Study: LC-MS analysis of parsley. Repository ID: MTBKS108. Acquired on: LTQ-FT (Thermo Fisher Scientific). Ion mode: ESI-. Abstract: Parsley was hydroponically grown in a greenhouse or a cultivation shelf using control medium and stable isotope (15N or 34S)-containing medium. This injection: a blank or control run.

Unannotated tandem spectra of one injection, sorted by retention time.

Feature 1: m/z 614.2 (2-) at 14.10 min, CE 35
591.6 999
605.2 680
596.6 488
596.0 452
525.9 363
479.9 330
613.9 290
600.0 279
578.2 220
581.9 216
579.8 150
522.3 125
567.6 102
544.3 78
570.0 67
616.0 55

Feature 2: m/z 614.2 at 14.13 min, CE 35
568.8 999
595.8 625
605.6 527
598.6 472
525.2 458
549.5 423
546.0 330
552.1 190
468.8 177
568.1 90

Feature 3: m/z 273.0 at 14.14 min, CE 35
227.1 999
254.9 49

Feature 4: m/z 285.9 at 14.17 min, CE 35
240.0 999

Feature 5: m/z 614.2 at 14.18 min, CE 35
567.6 999
595.9 487
590.9 266
570.5 260
595.2 219
448.0 209
295.3 115
569.4 94
532.2 67
592.0 60
571.2 53

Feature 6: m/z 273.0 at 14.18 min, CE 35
227.0 999
258.0 47
237.0 44

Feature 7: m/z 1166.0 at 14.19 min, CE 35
1006.4 999
906.0 317
1126.3 238

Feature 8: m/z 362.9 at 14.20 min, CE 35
344.9 999
316.9 422
343.2 67
347.8 54
220.8 46
246.2 42

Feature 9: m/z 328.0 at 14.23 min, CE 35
282.0 999
235.9 158
312.8 48

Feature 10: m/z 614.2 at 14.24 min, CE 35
605.4 999
567.8 337
592.0 316
567.0 187
517.9 179
522.2 153
585.8 126
596.9 124
547.1 124
559.0 115
568.7 102
588.6 90
586.8 85
571.1 46

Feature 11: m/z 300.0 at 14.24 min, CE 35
254.1 999
253.2 246
282.1 156
231.9 77
256.0 70

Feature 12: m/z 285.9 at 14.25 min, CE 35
240.0 999
241.9 42

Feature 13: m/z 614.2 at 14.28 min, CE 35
590.7 999
568.2 565
523.9 522
596.0 190
484.9 154
574.7 87

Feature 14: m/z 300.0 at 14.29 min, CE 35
254.2 999
253.1 195
255.8 41

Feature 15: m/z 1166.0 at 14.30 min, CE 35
1006.2 999

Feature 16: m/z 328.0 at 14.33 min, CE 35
281.9 999
236.0 238
284.0 64
309.7 53

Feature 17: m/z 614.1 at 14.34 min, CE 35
605.5 999
595.8 584
613.9 390
524.0 324
552.3 322
586.9 301
542.1 288
588.8 236
539.9 219
590.8 174
598.7 171
519.6 110
265.2 62

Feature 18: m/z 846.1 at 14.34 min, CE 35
836.7 999
822.8 589
827.2 526
828.7 234
805.0 163
761.6 157

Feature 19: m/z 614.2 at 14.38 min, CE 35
597.0 999
582.8 422
591.9 398
568.6 206
500.0 127
532.7 116

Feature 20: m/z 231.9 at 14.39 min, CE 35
187.9 999

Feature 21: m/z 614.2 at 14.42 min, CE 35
570.7 999
596.4 615
574.9 598
585.7 433
567.8 391
614.4 320
595.7 179

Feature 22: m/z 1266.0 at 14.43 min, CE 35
1106.1 999

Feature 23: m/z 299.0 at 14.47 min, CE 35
253.1 999

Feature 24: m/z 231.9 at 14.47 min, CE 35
188.0 999
214.4 50

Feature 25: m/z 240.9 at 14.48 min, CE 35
194.9 999
196.9 554
223.0 114

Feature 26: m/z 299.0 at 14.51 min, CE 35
253.1 999

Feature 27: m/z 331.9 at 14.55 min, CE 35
285.9 999
239.8 204
314.1 72
236.0 71

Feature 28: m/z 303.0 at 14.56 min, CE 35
257.0 999
284.9 105
259.1 52

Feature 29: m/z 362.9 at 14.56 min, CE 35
344.9 999
319.1 152
317.3 140
316.6 102
211.1 51
327.6 46
267.0 45

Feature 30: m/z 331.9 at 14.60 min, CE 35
286.0 999
240.0 304
314.0 150
236.1 75
310.1 71
288.2 70

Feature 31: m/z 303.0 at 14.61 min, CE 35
257.0 999
285.0 84

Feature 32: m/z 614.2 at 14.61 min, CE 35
568.0 999
596.0 778
594.2 487
573.0 422
318.5 215
565.9 186
557.4 110

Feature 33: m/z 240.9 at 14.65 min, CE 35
195.0 999
196.9 870
223.0 284

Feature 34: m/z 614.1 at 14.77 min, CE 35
550.8 999
569.9 724
608.0 557
522.2 489
596.0 358
596.8 347
567.5 289
523.9 281
568.4 116
571.0 97

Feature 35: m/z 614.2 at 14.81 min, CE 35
567.9 999
568.7 648
597.0 564
613.9 512
507.7 417
514.8 409
569.4 386
595.6 386
546.2 278
582.7 218
550.1 197

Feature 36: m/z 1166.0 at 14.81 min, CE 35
1006.0 999
906.3 197

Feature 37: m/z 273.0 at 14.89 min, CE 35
227.1 999
228.9 71

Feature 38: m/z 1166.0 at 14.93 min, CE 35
1006.2 999
745.2 318

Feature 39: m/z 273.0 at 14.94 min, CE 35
227.0 999
229.0 93
225.7 48
255.1 42

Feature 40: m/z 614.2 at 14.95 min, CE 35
567.7 999
579.8 654
595.8 549
590.9 510
525.0 502
569.7 439
568.9 384
596.9 348
193.2 241

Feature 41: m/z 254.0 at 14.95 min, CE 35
208.0 999
236.0 390
207.0 225
218.0 105
209.4 90
148.1 57

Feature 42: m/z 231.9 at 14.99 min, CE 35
187.9 999

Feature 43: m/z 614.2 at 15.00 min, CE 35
581.8 999
591.6 631
597.0 567
528.8 397
595.8 378
549.9 306
539.4 235
590.7 230
569.9 189
531.1 109
605.9 102

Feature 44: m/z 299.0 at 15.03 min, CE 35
253.1 999
255.0 41

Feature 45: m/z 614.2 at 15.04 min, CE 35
605.4 999
604.8 759
567.7 579
551.0 360
568.9 328
570.1 227
599.2 123
586.8 122
596.9 105
552.0 83
523.9 55
614.0 55

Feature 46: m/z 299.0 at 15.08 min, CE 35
253.1 999
255.0 58

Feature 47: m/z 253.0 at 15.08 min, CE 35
207.1 999

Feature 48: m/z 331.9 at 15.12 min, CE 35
286.0 999
240.0 132
314.1 68
294.1 54

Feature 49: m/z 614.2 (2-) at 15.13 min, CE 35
591.5 999
590.7 119
577.8 112
568.0 109
569.7 103
877.6 58
647.3 48

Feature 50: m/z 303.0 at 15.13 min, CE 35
257.1 999
284.9 86
259.0 46

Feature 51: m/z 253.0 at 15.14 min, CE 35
207.1 999

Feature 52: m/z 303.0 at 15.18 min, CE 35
257.0 999
284.9 79
258.9 47

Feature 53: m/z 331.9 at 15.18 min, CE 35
286.0 999
240.0 129
314.1 83
236.1 67
288.1 43

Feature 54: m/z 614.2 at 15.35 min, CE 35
605.1 999
591.7 950
539.4 748
309.1 666
595.6 312
568.8 260
422.2 220
513.8 185
552.8 168

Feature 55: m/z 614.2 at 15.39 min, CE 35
606.4 999
599.0 762
539.7 755
571.0 740
568.1 703
523.8 657
528.7 550
257.9 484
613.8 338
596.1 280
465.9 275
546.8 274
578.0 65

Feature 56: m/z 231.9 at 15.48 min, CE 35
187.9 999

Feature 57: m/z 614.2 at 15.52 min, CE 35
567.8 999
570.8 380
598.3 308
604.9 259
595.6 185
599.4 137
569.1 132
329.9 120
570.1 114
517.9 90
524.0 73

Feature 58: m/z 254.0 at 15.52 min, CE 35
208.0 999
235.9 501
207.1 326
217.9 155
209.2 69
181.0 57
239.9 41
209.8 40

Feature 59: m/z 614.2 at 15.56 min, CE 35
567.8 999
607.2 360
596.0 342
526.7 325
584.9 325
608.0 290
596.8 266
425.3 250
518.1 146
529.0 60

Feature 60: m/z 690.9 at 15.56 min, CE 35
681.8 999
286.1 984
476.8 884
647.0 787
644.8 744

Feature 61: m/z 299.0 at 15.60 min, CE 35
253.1 999

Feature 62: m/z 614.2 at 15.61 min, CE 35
591.4 999
567.9 520
597.1 158
546.9 59
568.6 57

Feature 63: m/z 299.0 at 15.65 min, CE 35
253.0 999
281.0 47

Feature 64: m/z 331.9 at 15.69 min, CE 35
286.0 999
239.8 69

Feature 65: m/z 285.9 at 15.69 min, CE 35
240.0 999
241.9 59
267.9 43

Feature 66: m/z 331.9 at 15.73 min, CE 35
286.0 999
240.0 101
287.7 74

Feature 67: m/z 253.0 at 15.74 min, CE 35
207.0 999

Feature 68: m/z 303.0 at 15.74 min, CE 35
257.0 999
285.0 140

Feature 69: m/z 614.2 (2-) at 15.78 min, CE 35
582.5 999
632.8 301
573.0 286
545.9 244
571.0 192
595.9 170
585.5 111
529.5 81
570.0 77

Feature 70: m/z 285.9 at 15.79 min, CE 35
239.9 999
241.9 58

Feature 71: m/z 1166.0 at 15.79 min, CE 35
1006.1 999

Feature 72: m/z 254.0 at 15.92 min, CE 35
208.0 999
207.0 393
236.0 312
218.0 260
211.1 79
237.8 40

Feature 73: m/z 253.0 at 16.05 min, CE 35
207.0 999

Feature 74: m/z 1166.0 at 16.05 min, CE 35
1006.1 999
